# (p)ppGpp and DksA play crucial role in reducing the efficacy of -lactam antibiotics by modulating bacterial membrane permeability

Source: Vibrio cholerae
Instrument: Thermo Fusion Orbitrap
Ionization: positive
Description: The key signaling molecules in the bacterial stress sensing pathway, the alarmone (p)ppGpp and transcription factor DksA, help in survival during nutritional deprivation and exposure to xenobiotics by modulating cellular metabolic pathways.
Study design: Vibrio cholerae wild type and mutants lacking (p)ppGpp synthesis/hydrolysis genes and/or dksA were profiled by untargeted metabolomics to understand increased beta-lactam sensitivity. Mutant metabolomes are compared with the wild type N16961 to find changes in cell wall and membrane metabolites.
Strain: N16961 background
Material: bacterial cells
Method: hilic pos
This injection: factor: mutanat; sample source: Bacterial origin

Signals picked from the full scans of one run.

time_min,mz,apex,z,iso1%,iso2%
19.63,503.3345,1.9e4,-,-,-
19.63,364.3422,1.8e4,-,-,-
19.63,210.1852,1.8e4,-,-,-
19.63,223.0965,1.6e4,-,-,-
19.63,306.3003,1.6e4,-,-,-
19.63,458.3841,1.5e4,-,-,-
19.63,316.2847,1.2e4,-,-,-
19.63,459.3084,1.2e4,-,-,-
19.63,237.1961,1.1e4,-,-,-
19.63,320.3160,1.1e4,-,-,-
19.63,272.2584,1.0e4,-,-,-
19.63,453.1674,1.0e4,-,-,-
19.63,368.2199,9.5e3,-,-,-
19.63,134.0713,5.5e3,-,-,-
19.66,149.0597,3.8e4,-,-,-
19.66,332.1493,3.6e4,-,-,-
19.66,701.0048,1.9e4,-,-,-
19.66,191.1040,1.8e4,-,-,-
19.66,507.2281,1.7e4,-,-,-
19.66,318.2064,1.7e4,-,-,-
19.66,402.9556,1.5e4,-,-,-
19.66,335.0141,1.5e4,-,-,-
19.66,699.0063,1.5e4,-,-,-
19.66,298.0575,1.4e4,-,-,-
19.66,88.0217,1.4e4,-,-,-
19.66,148.0250,1.3e4,-,-,-
19.66,300.2898,1.2e4,-,-,-
19.66,425.3052,1.2e4,-,-,-
19.66,223.9691,1.1e4,-,-,-
19.66,313.1435,1.0e4,-,-,-
19.66,336.3262,9.8e3,-,-,-
19.66,303.2894,9.6e3,-,-,-
19.66,382.3317,8.0e3,-,-,-
19.66,354.3367,6.8e3,-,-,-
19.66,179.9970,6.6e3,-,-,-
19.66,282.2793,5.9e3,-,-,-
19.69,338.3418,6.7e4,1,23,-
19.69,356.3523,6.5e4,1,25,-
19.69,367.2381,6.1e4,1,25,-
19.69,251.9811,5.6e4,-,-,-
19.69,384.3473,5.1e4,1,23,-
19.69,394.3083,4.6e4,1,21,-
19.69,429.2403,3.8e4,1,31,-
19.69,125.1074,3.6e4,-,-,-
19.69,409.2716,3.4e4,1,22,-
19.69,388.3422,3.4e4,1,30,-
19.69,414.4055,3.1e4,-,-,-
19.69,422.3032,2.3e4,-,-,-
19.69,253.9795,2.1e4,-,-,-
19.69,442.4004,1.8e4,-,-,-
19.69,176.0932,1.3e4,-,-,-
19.69,322.1803,9.5e3,-,-,-
19.72,384.7722,1.2e4,-,-,-
19.72,449.3375,1.0e4,-,-,-
19.72,122.0965,9.7e3,-,-,-
19.72,399.3470,8.3e3,-,-,-
19.72,416.3734,7.9e3,-,-,-
19.72,310.3105,7.9e3,-,-,-
19.72,124.0870,6.7e3,-,-,-
19.75,98.0714,1.3e4,-,-,-
19.75,457.2715,1.0e4,-,-,-
19.75,243.1829,9.7e3,-,-,-
19.75,235.1230,8.1e3,-,-,-
19.75,108.0809,6.2e3,-,-,-
19.78,353.2224,4.8e4,1,21,-
19.78,531.4078,3.6e4,1,29,-
19.78,174.1601,2.8e4,-,-,-
19.78,447.3469,1.3e4,-,-,-
19.78,170.1540,1.1e4,-,-,-
19.78,536.6034,6.3e3,-,-,-
19.78,101.0962,5.7e3,-,-,-
19.81,427.3783,1.8e4,-,-,-
19.81,269.0995,1.4e4,-,-,-
19.81,368.7224,7.6e3,-,-,-
19.81,235.1904,5.4e3,-,-,-
19.81,86.0602,5.4e3,-,-,-
19.84,181.1699,7.9e4,1,14,-
19.84,444.4048,1.4e4,-,-,-
19.84,483.2906,1.3e4,-,-,-
19.84,690.5072,1.2e4,-,-,-
19.84,569.3639,1.1e4,-,-,-
19.84,133.1336,7.2e3,-,-,-
19.84,372.7462,7.2e3,-,-,-
19.84,465.3342,7.1e3,-,-,-
19.84,558.5855,6.7e3,-,-,-
19.84,122.0894,5.8e3,-,-,-
19.84,434.6417,5.6e3,-,-,-
19.84,334.7903,5.6e3,-,-,-
19.84,118.0944,5.5e3,-,-,-
19.87,462.3612,1.5e4,-,-,-
19.87,169.0760,9.9e3,-,-,-
19.87,410.7203,7.4e3,-,-,-
19.87,274.8265,6.0e3,-,-,-
19.90,237.2325,2.3e4,-,-,-
19.90,348.7590,5.6e3,-,-,-
19.93,195.1856,8.4e4,1,13,-
19.93,721.5068,6.5e4,1,54,14
19.93,139.1230,3.6e4,-,-,-
19.93,701.4096,2.8e4,1,46,-
19.93,209.2012,1.9e4,-,-,-
19.93,223.2169,1.4e4,-,-,-
19.93,203.0811,7.7e3,-,-,-
19.96,663.4537,8.7e4,1,42,12
19.96,288.2897,3.0e4,-,-,-
19.96,97.0761,9.3e3,-,-,-
19.96,537.3950,8.8e3,-,-,-
19.96,218.9432,5.8e3,-,-,-
19.99,515.4129,4.4e4,-,-,-
19.99,167.1543,2.6e4,-,-,-
19.99,153.1387,2.2e4,-,-,-
19.99,111.0918,1.5e4,-,-,-
19.99,286.7765,9.6e3,-,-,-
19.99,500.6268,6.4e3,-,-,-
19.99,203.1835,6.0e3,-,-,-
19.99,343.7464,5.9e3,-,-,-
19.99,474.5740,5.6e3,-,-,-
19.99,315.2531,5.6e3,-,-,-
20.02,573.4661,1.8e4,1,47,-
20.02,612.1818,6.8e3,-,-,-
20.02,204.2264,6.7e3,-,-,-
20.02,362.7064,5.5e3,-,-,-
20.05,684.2030,2.5e4,1,59,38
20.05,274.2741,2.4e4,-,-,-
20.05,400.6705,1.7e4,-,-,-
20.05,168.8622,1.7e4,-,-,-
20.05,366.7250,6.8e3,-,-,-
20.05,436.6472,5.9e3,-,-,-
20.08,516.4164,1.3e4,-,-,-
20.08,600.5200,1.0e4,-,-,-
20.08,304.7481,9.7e3,-,-,-
20.08,426.6944,8.8e3,-,-,-
20.08,560.4714,8.7e3,-,-,-
20.08,408.7229,6.9e3,-,-,-
20.08,328.7355,6.7e3,-,-,-
20.08,433.2415,6.6e3,-,-,-
20.11,202.1801,3.5e4,-,-,-
20.11,326.7379,1.6e4,-,-,-
20.11,386.6939,1.1e4,-,-,-
20.11,450.7206,5.4e3,-,-,-
20.14,378.6811,1.1e4,-,-,-
20.14,628.5512,9.6e3,1,58,-
20.14,562.6273,6.9e3,-,-,-
20.14,388.7201,6.4e3,-,-,-
20.17,242.7948,3.5e4,-,-,-
20.17,316.7274,2.1e4,-,-,-
20.17,302.7507,2.0e4,-,-,-
20.17,144.1383,1.7e4,-,-,-
20.17,458.6290,1.2e4,-,-,-
20.17,292.7926,6.4e3,-,-,-
20.17,352.7619,5.9e3,-,-,-
20.19,94.9297,7.8e4,-,-,-
20.19,221.1107,2.9e4,-,-,-
20.19,226.8208,2.2e4,-,-,-
20.19,163.1230,1.4e4,-,-,-
20.19,366.7306,7.8e3,-,-,-
20.19,394.6549,7.3e3,-,-,-
20.19,199.1917,7.1e3,-,-,-
20.19,534.5590,6.8e3,-,-,-
20.19,602.4711,5.7e3,-,-,-
20.22,324.7405,2.0e4,-,-,-
20.22,118.0945,5.7e3,-,-,-
20.25,758.2219,2.6e4,1,62,48
20.28,374.6860,1.2e4,-,-,-
20.28,304.2999,9.8e3,-,-,-
20.28,269.8137,8.8e3,-,-,-
20.28,474.6031,8.5e3,-,-,-
20.28,657.5859,5.9e3,-,-,-
20.28,520.6295,5.6e3,-,-,-
20.28,677.5116,5.4e3,-,-,-
20.31,376.6837,1.4e4,-,-,-
20.31,390.6600,1.1e4,-,-,-
20.31,402.6680,9.9e3,-,-,-
20.34,244.7920,2.5e4,-,-,-
20.34,244.2636,6.8e3,-,-,-
20.34,327.7724,6.8e3,-,-,-
20.34,230.2479,6.4e3,-,-,-
20.34,456.6318,6.4e3,-,-,-
20.34,834.2392,6.3e3,-,-,-
20.34,312.7615,5.8e3,-,-,-
20.34,98.0602,5.6e3,-,-,-
20.34,219.1744,5.4e3,-,-,-
20.37,320.7222,1.2e4,-,-,-
20.37,546.6532,6.2e3,-,-,-
20.40,258.2791,2.1e4,-,-,-
20.43,382.6988,1.5e4,-,-,-
20.43,228.8179,1.5e4,-,-,-
20.43,832.2405,1.3e4,1,63,-
20.43,284.7795,8.1e3,-,-,-
20.43,632.5179,5.5e3,-,-,-
20.46,318.7247,2.5e4,-,-,-
20.46,656.5825,1.1e4,-,-,-
20.49,384.6964,1.7e4,-,-,-
20.49,249.1962,9.4e3,-,-,-
20.49,532.5618,7.0e3,-,-,-
20.49,286.7846,5.4e3,-,-,-
20.52,268.2384,1.5e4,-,-,-
20.52,246.7897,8.4e3,-,-,-
20.52,186.2216,5.7e3,-,-,-
20.55,368.2415,5.7e3,-,-,-
20.58,334.1122,2.0e4,-,-,-
20.58,300.7534,1.8e4,-,-,-
20.58,684.6139,8.7e3,-,-,-
20.58,425.6632,6.0e3,-,-,-
20.58,358.7120,5.4e3,-,-,-
20.61,254.2227,2.9e4,1,14,-
20.61,247.1805,1.6e4,-,-,-
20.61,227.2118,9.1e3,-,-,-
20.61,450.6164,8.1e3,-,-,-
20.61,286.2378,5.9e3,-,-,-
20.64,215.2230,1.6e4,-,-,-
20.64,442.6549,5.9e3,-,-,-
20.64,448.2543,5.5e3,-,-,-
20.64,136.1122,5.3e3,-,-,-
20.67,392.6580,1.1e4,-,-,-
20.67,536.6036,6.1e3,-,-,-
20.67,352.7619,5.6e3,-,-,-
20.70,240.2071,2.5e4,-,-,-
20.70,213.1962,1.6e4,-,-,-
20.70,360.7093,7.0e3,-,-,-
20.70,343.7464,6.6e3,-,-,-
20.73,398.6731,1.3e4,-,-,-
20.73,209.2012,7.7e3,-,-,-
20.73,460.6264,7.5e3,-,-,-
20.73,75.0554,6.2e3,-,-,-
20.73,631.4871,6.0e3,-,-,-
20.73,329.7699,5.6e3,-,-,-
20.76,140.1152,6.2e3,-,-,-
20.79,180.1595,6.4e3,-,-,-
20.79,570.5358,5.9e3,-,-,-
20.82,118.0945,5.9e3,-,-,-
20.85,448.6186,5.8e3,-,-,-
20.88,473.2647,2.3e4,1,35,-
20.88,416.2150,5.9e3,-,-,-
20.90,226.1914,5.2e4,1,15,-
20.90,212.1182,1.1e4,-,-,-
20.90,586.4969,6.0e3,-,-,-
20.93,185.1648,2.0e4,-,-,-
20.93,453.1675,1.6e4,-,-,-
20.96,182.1903,1.6e4,-,-,-
20.99,212.1757,2.4e4,-,-,-
20.99,413.2172,6.6e3,-,-,-
20.99,228.8130,5.9e3,-,-,-
20.99,73.0762,5.9e3,-,-,-
21.02,584.4736,5.6e3,-,-,-
21.05,206.1539,9.0e3,-,-,-
21.05,680.3978,5.3e3,-,-,-
21.08,388.7314,7.5e3,-,-,-
21.11,631.4866,5.4e3,-,-,-
21.14,155.1543,1.0e4,-,-,-
21.14,659.4400,6.7e3,-,-,-
21.20,502.2437,7.1e3,-,-,-
21.23,434.3126,1.1e4,-,-,-
21.23,192.1747,8.9e3,-,-,-
21.23,425.6632,6.8e3,-,-,-
21.23,157.1336,6.5e3,-,-,-
21.23,627.4923,6.1e3,-,-,-
21.23,330.9488,5.7e3,-,-,-
21.26,191.1179,7.2e3,-,-,-
21.26,246.1601,6.8e3,-,-,-
21.26,217.1071,6.4e3,-,-,-
21.29,184.1809,7.0e3,-,-,-
21.29,719.3959,6.7e3,-,-,-
21.32,376.2596,6.6e3,-,-,-
21.35,367.7048,8.2e3,-,-,-
21.35,407.6917,6.8e3,-,-,-
21.35,752.3328,6.5e3,-,-,-
21.35,381.2174,5.7e3,-,-,-
21.35,717.3988,5.5e3,-,-,-
21.38,388.3422,6.0e3,-,-,-
21.38,232.1444,5.7e3,-,-,-
21.38,286.2377,5.5e3,-,-,-
21.38,139.0754,5.5e3,-,-,-
21.41,192.1383,2.0e4,-,-,-
21.41,198.1601,8.4e3,-,-,-
21.41,674.4061,6.5e3,-,-,-
21.41,394.3468,6.5e3,-,-,-
21.41,390.7288,6.1e3,-,-,-
21.44,179.1260,5.5e3,-,-,-
21.47,438.6312,6.1e3,-,-,-
21.47,974.1305,5.7e3,-,-,-
21.47,257.2475,5.5e3,-,-,-
21.47,139.0696,5.3e3,-,-,-
21.50,976.1275,6.9e3,-,-,-
21.50,464.6613,5.7e3,-,-,-
21.53,178.1227,4.1e4,-,-,-
21.53,364.3422,6.1e3,-,-,-
21.56,988.1064,5.5e3,-,-,-
21.58,583.5102,5.7e3,-,-,-
21.61,436.6340,5.9e3,-,-,-
21.61,107.0857,5.4e3,-,-,-
21.64,703.4219,6.4e3,-,-,-
21.64,330.9487,5.8e3,-,-,-
21.67,614.4500,5.6e3,-,-,-
21.67,361.9814,5.4e3,-,-,-
21.70,185.1478,5.7e3,-,-,-
21.70,631.4865,5.4e3,-,-,-
21.73,230.8101,6.7e3,-,-,-
21.76,143.1179,7.9e4,-,-,-
21.76,477.6297,6.8e3,-,-,-
21.76,308.7665,5.8e3,-,-,-
21.76,351.3298,5.3e3,-,-,-
21.79,123.9408,6.0e3,-,-,-
21.79,403.1107,5.5e3,-,-,-
21.82,228.8130,6.7e3,-,-,-
21.85,374.6860,6.3e3,-,-,-
21.85,994.0991,6.0e3,-,-,-
21.88,101.1074,8.8e3,-,-,-
21.88,926.3554,6.0e3,-,-,-
21.91,567.5364,7.3e3,-,-,-
21.91,583.5102,5.8e3,-,-,-
21.91,800.7786,5.7e3,-,-,-
21.94,178.1339,1.3e4,-,-,-
21.97,184.1444,4.9e4,-,-,-
21.97,444.4049,6.5e3,-,-,-
21.97,557.5542,5.8e3,-,-,-
22.00,978.1244,5.7e3,-,-,-
22.00,586.4965,5.5e3,-,-,-
22.00,706.3535,5.3e3,-,-,-
22.03,274.2742,7.4e3,-,-,-
22.03,144.1213,7.3e3,-,-,-
22.03,226.1802,5.6e3,-,-,-
22.09,131.1179,6.0e3,-,-,-
22.12,128.1435,2.3e4,-,-,-
22.12,226.1590,5.6e3,-,-,-
22.15,890.4125,6.1e3,-,-,-
22.15,414.4057,5.6e3,-,-,-
22.18,376.2595,6.9e3,-,-,-
22.18,964.2195,6.2e3,-,-,-
22.18,289.2374,6.2e3,-,-,-
22.18,909.3447,6.1e3,-,-,-
22.18,394.3469,5.9e3,-,-,-
22.21,773.8580,6.2e3,-,-,-
22.24,629.4896,9.4e3,-,-,-
22.26,780.8109,5.8e3,-,-,-
22.29,606.4654,7.1e3,-,-,-
22.29,567.5364,6.3e3,-,-,-
22.32,850.5514,5.7e3,-,-,-
22.32,90.0551,5.4e3,-,-,-
22.35,663.4348,7.2e3,-,-,-
22.35,770.3044,6.1e3,-,-,-
22.38,886.4939,5.3e3,-,-,-
22.41,946.2483,5.9e3,-,-,-
22.41,310.3105,5.8e3,-,-,-
22.41,133.0860,5.8e3,-,-,-
22.47,894.4070,5.4e3,-,-,-
22.62,273.1672,5.7e3,-,-,-
22.65,394.3469,5.9e3,-,-,-
22.68,614.4840,6.0e3,-,-,-
22.71,289.2374,7.6e3,-,-,-
